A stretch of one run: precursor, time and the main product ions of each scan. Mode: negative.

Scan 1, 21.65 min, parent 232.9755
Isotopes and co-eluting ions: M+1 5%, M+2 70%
59.013,1.00 188.986,0.06 214.914,0.04

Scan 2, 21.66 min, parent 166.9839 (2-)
166.984,1.00 148.973,0.79 78.959,0.15 184.994,0.05 138.953,0.04 91.634,0.03 91.631,0.02

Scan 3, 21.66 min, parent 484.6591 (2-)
101.024,1.00 179.056,0.71 545.172,0.63 383.120,0.57 89.024,0.50 119.035,0.46 221.067,0.44 100.041,0.40 73.029,0.39 71.013,0.38 161.046,0.36 113.024,0.28 154.051,0.20 125.025,0.11 424.146,0.09 85.029,0.08 83.014,0.08 568.898,0.07 897.857,0.06 596.124,0.06 202.073,0.06 637.452,0.06 600.727,0.06 632.680,0.06 222.621,0.06 191.472,0.06 141.020,0.06 406.999,0.05

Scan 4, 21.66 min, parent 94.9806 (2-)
76.970,1.00 94.981,0.51

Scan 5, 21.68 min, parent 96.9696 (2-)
78.959,1.00 96.970,0.23

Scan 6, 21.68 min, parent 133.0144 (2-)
115.004,1.00 133.014,0.48 71.013,0.40 72.993,0.09 89.024,0.07

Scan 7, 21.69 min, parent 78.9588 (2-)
78.959,1.00

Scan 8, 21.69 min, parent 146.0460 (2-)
102.056,1.00 128.035,0.58 146.046,0.50

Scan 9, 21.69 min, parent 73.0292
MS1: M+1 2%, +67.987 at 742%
73.029,1.00 64.999,0.01 51.964,0.01 56.926,0.01

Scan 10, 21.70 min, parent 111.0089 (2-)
111.009,1.00 67.019,0.52 83.050,0.03 68.537,0.02 91.634,0.02 71.537,0.02 78.959,0.02 55.300,0.02 127.796,0.02 122.108,0.02 98.788,0.01 59.617,0.01 51.501,0.01 58.994,0.01 55.225,0.01

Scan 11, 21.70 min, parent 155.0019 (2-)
96.970,1.00 78.959,0.89 94.049,0.66 138.039,0.51 111.009,0.49 96.960,0.26 111.076,0.17 72.009,0.13 159.931,0.13 137.055,0.12 137.061,0.12 149.641,0.12 140.106,0.11 111.081,0.11 150.075,0.11 95.902,0.10 51.268,0.10 59.013,0.10 152.199,0.10 109.520,0.10 111.045,0.09 78.097,0.09 73.014,0.09 90.139,0.09 64.169,0.09 58.393,0.09 61.138,0.09 64.429,0.08

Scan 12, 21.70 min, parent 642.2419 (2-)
179.046,1.00 295.141,0.59 545.172,0.44 101.024,0.35 383.120,0.34 313.153,0.24 115.088,0.22 89.024,0.19 221.067,0.19 96.009,0.12 119.035,0.11 546.177,0.11 113.024,0.09 637.144,0.08 153.067,0.08 666.579,0.07 304.284,0.07 592.121,0.07 790.326,0.06 325.674,0.06 465.434,0.06 299.555,0.06 295.672,0.06 471.024,0.06 368.779,0.06 437.422,0.06 182.950,0.05 226.010,0.05

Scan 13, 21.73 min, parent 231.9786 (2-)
59.013,1.00 187.989,0.09 202.120,0.05

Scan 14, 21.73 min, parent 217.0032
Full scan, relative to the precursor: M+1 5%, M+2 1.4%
59.013,1.00 174.993,0.47 96.970,0.17 217.003,0.13 78.959,0.10 88.040,0.02 56.042,0.02 77.912,0.02

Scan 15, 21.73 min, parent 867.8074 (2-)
179.046,1.00 253.094,0.89 290.088,0.78 1464.509,0.52 1404.472,0.42 1344.456,0.39 271.105,0.37 655.223,0.36 153.031,0.36 424.147,0.35 1547.529,0.31 153.067,0.16 179.055,0.13 1215.419,0.13 835.288,0.11 170.057,0.11 1465.514,0.10 774.355,0.10 137.036,0.10 1480.251,0.09 697.653,0.09 776.273,0.08 444.509,0.07 262.094,0.07 643.153,0.07 379.635,0.07 389.538,0.07 384.598,0.07

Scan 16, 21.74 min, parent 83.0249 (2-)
83.025,1.00 70.798,0.13 85.826,0.13 103.405,0.13 95.727,0.12 60.636,0.12 80.330,0.11 63.219,0.11 79.969,0.11 78.772,0.11 55.604,0.10 62.065,0.10 57.007,0.10 63.452,0.10

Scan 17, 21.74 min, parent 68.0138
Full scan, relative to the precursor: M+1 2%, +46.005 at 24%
68.014,1.00 50.003,0.54 55.090,0.09 60.152,0.08 62.924,0.08 50.140,0.08 59.670,0.07 50.903,0.07

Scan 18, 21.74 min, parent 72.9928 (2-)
72.993,1.00 85.064,0.07 85.289,0.07 57.798,0.06 58.781,0.06 69.929,0.06 51.369,0.05 58.400,0.05 50.403,0.05

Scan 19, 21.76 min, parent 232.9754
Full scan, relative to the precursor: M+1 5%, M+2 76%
59.013,1.00 188.986,0.06

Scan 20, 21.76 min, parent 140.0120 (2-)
78.959,1.00 140.012,0.08 59.013,0.02

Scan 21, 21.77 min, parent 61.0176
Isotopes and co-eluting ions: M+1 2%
61.018,1.00 60.988,0.02 60.993,0.01

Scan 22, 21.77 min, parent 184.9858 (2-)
96.970,1.00 78.959,0.64 184.986,0.10 166.984,0.05 141.092,0.04 57.975,0.03

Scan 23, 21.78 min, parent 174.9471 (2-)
78.959,1.00 174.947,0.07 156.945,0.05

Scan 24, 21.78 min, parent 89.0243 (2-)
89.024,1.00 59.013,0.14 91.633,0.03 71.013,0.02 65.241,0.02 102.065,0.02 53.250,0.02 68.312,0.02 63.918,0.02

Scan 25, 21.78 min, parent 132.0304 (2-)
88.040,1.00 132.030,0.60 115.004,0.33 71.014,0.15 114.020,0.06

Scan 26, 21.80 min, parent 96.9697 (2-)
78.959,1.00 96.970,0.22

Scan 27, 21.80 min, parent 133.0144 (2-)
115.004,1.00 133.014,0.47 71.013,0.38 72.993,0.09 89.024,0.07

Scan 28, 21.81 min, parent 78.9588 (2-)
78.959,1.00 63.962,0.02

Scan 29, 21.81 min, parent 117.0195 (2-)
73.029,1.00 117.019,0.25 99.009,0.10 99.926,0.03 59.013,0.03

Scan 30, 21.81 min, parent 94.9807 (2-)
76.970,1.00 94.981,0.53 79.957,0.06

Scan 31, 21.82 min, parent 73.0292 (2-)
73.029,1.00 87.617,0.01 81.720,0.01 51.491,0.01 52.547,0.01 58.116,0.01

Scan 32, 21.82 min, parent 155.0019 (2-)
96.970,1.00 78.959,0.91 94.049,0.80 138.039,0.74 111.009,0.31 137.055,0.30 111.076,0.28 172.959,0.25 93.046,0.24 111.081,0.24 96.960,0.23 137.061,0.18 118.874,0.15 77.545,0.15 145.064,0.15 81.983,0.14 118.492,0.14 124.067,0.13 87.074,0.13 83.559,0.13 80.166,0.13 138.033,0.12 72.672,0.12 75.794,0.12 84.429,0.11 83.000,0.11 51.380,0.11 83.599,0.11

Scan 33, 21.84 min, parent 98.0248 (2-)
98.025,1.00 105.700,0.02 81.150,0.02 79.963,0.02 119.439,0.02 67.058,0.02 106.404,0.02 61.566,0.02 54.442,0.02 57.675,0.02 50.308,0.02 51.429,0.02

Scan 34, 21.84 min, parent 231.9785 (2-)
59.013,1.00 187.989,0.08 91.632,0.04

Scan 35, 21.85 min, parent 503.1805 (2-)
196.073,1.00 214.084,0.55 221.067,0.51 101.024,0.41 179.046,0.40 96.009,0.33 113.036,0.31 179.056,0.26 89.024,0.26 119.035,0.26 71.013,0.20 161.046,0.15 73.029,0.13 99.056,0.13 113.025,0.11 137.036,0.09 85.029,0.08 131.035,0.08 262.093,0.08 202.072,0.06 143.035,0.06 159.030,0.06 100.040,0.05 153.067,0.05 197.057,0.05 111.057,0.05 83.014,0.05 154.062,0.04

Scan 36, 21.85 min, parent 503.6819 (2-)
196.073,1.00 214.084,0.52 221.067,0.51 101.024,0.46 179.046,0.41 96.009,0.36 113.036,0.36 89.024,0.29 119.035,0.27 179.056,0.25 71.013,0.23 161.046,0.15 99.056,0.14 73.029,0.14 197.077,0.11 113.025,0.10 137.036,0.10 85.029,0.09 262.093,0.08 131.035,0.08 159.030,0.07 143.035,0.07 100.040,0.07 153.067,0.07 222.070,0.06 215.087,0.06 180.050,0.06 202.072,0.05

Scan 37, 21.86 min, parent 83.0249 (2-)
83.025,1.00 71.443,0.25 59.215,0.21 55.330,0.20 71.855,0.19 66.954,0.19 77.224,0.19 67.296,0.17 50.261,0.17

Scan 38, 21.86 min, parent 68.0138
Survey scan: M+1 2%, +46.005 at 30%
68.014,1.00 50.003,0.55 65.998,0.02

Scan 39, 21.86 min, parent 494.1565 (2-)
179.056,1.00 221.067,0.66 119.035,0.60 89.024,0.40 91.634,0.38 101.024,0.34 383.120,0.29 113.025,0.25 161.046,0.23 71.013,0.12 91.631,0.11 545.174,0.09 131.035,0.09 891.966,0.09 320.951,0.09 620.741,0.08 125.025,0.08 198.254,0.08 711.672,0.07 472.185,0.07 817.491,0.07 220.428,0.07 290.726,0.07 94.876,0.07 430.206,0.06 129.132,0.06 163.263,0.06 73.029,0.06

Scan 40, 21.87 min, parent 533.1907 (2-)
196.073,1.00 214.084,0.61 221.067,0.58 179.047,0.42 179.056,0.40 113.036,0.36 119.035,0.32 101.024,0.30 89.024,0.23 96.009,0.13 629.036,0.09 99.009,0.08 332.191,0.07 457.617,0.07 227.859,0.07 161.046,0.07 250.712,0.06 288.266,0.06 91.632,0.06 287.457,0.06 238.651,0.06 111.440,0.06 303.908,0.06 301.636,0.06 121.309,0.06 78.937,0.06 200.852,0.06 212.746,0.05

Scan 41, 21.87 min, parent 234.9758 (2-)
59.013,1.00 175.963,0.10 131.973,0.09

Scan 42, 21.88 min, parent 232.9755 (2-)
59.013,1.00 188.986,0.07

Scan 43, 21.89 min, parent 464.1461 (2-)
179.056,1.00 221.067,0.96 89.024,0.95 119.035,0.86 71.013,0.81 101.024,0.79 161.046,0.71 383.120,0.43 73.029,0.40 113.024,0.39 125.025,0.38 131.035,0.31 159.030,0.28 545.172,0.17 287.776,0.10 604.725,0.10 569.548,0.10 258.135,0.10 85.029,0.09 210.540,0.09 155.736,0.09 520.434,0.09 266.367,0.09 296.300,0.08 543.498,0.08 241.640,0.08 220.003,0.08 87.009,0.08

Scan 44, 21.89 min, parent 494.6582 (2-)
179.056,1.00 221.067,0.76 119.035,0.71 383.120,0.65 89.024,0.56 101.024,0.49 71.013,0.42 131.035,0.20 545.172,0.18 161.046,0.18 113.024,0.17 125.024,0.15 837.312,0.14 904.510,0.14 384.124,0.14 666.470,0.13 332.431,0.13 460.247,0.13 182.138,0.12 319.720,0.12 545.213,0.12 159.030,0.12 448.373,0.11 492.809,0.11 91.633,0.11 134.108,0.10 213.026,0.10 219.676,0.10

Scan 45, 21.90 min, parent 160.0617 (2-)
59.013,1.00 100.041,0.11

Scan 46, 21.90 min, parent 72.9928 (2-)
72.993,1.00 57.527,0.03 76.331,0.03 63.209,0.03 82.597,0.02 61.344,0.02 60.192,0.02 61.802,0.02

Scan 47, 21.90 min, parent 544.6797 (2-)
179.056,1.00 221.067,0.64 383.120,0.40 119.035,0.37 100.041,0.32 89.024,0.31 161.046,0.31 101.024,0.17 113.025,0.15 507.115,0.10 1052.887,0.10 675.579,0.09 262.931,0.09 271.028,0.09 990.488,0.09 474.307,0.09 412.778,0.09 561.265,0.09 289.677,0.09 529.550,0.09 350.834,0.09 563.351,0.09 654.662,0.08 111.381,0.08 150.563,0.08 122.915,0.07 196.138,0.07 122.802,0.07

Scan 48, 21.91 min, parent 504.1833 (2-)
196.073,1.00 221.067,0.46 101.024,0.42 179.047,0.40 214.084,0.40 113.036,0.33 96.009,0.31 119.035,0.24 89.024,0.24 71.014,0.23 197.077,0.23 179.056,0.21 215.087,0.17 161.046,0.17 99.056,0.16 222.070,0.14 73.029,0.12 100.040,0.10 85.029,0.09 113.025,0.08 202.072,0.08 180.050,0.08 120.038,0.08 111.056,0.08 119.025,0.07 137.036,0.07 102.028,0.07 180.060,0.04

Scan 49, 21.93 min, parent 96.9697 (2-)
78.959,1.00 96.970,0.23

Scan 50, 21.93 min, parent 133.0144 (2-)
115.004,1.00 133.014,0.48 71.013,0.42 72.993,0.09 89.024,0.08

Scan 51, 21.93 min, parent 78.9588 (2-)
78.959,1.00 62.964,0.01

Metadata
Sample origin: Mus musculus
Acquired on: Thermo Exactive Plus Orbitrap
Study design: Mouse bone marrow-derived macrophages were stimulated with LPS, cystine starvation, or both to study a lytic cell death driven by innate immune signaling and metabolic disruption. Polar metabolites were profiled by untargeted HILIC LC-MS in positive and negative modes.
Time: 9 h
Material: bone marrow-derived macrophages
Method: HILIC, negative mode
Genotype: wild type
Treatment: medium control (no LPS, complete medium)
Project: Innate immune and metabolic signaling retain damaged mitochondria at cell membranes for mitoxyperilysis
